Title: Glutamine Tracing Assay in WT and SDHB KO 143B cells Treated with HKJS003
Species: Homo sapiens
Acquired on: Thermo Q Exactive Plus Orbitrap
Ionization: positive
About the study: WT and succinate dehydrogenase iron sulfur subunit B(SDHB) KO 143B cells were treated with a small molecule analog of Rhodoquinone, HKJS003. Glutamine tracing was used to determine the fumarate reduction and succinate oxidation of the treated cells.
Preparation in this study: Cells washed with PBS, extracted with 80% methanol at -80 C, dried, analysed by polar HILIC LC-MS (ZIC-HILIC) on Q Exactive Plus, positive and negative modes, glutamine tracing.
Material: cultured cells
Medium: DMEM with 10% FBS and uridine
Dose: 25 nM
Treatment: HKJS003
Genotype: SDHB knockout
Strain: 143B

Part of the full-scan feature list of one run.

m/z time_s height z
96.064 64 1.9e4 -
130.155 66 1.4e5 -
105.063 66 4.1e4 -
213.149 66 2.9e4 -
280.163 66 2.5e4 -
172.147 66 2.2e4 -
183.113 66 2.2e4 -
305.269 66 2.2e4 -
136.062 67 4.0e5 -
132.166 67 9.1e4 -
118.082 67 4.7e4 -
156.077 67 3.4e4 -
686.202 67 2.9e4 -
186.149 67 2.8e4 -
133.099 67 2.7e4 -
225.173 67 2.6e4 -
130.111 67 2.6e4 -
214.099 67 2.4e4 -
115.095 67 2.3e4 -
137.108 67 2.2e4 -
127.123 67 2.1e4 -
167.093 67 1.9e4 -
236.073 67 1.8e4 -
130.166 69 7.1e4 -
91.095 69 3.3e4 -
72.045 69 2.7e4 -
343.131 69 2.3e4 -
184.133 69 2.2e4 -
91.055 70 8.0e4 -
304.300 70 2.8e4 -
161.096 70 2.5e4 -
217.162 70 2.4e4 -
113.060 70 2.2e4 -
130.175 72 3.6e4 -
192.945 72 2.6e4 -
133.086 72 2.3e4 -
122.060 72 2.0e4 -
72.081 73 2.1e5 -
159.100 73 2.7e4 -
139.988 73 2.6e4 -
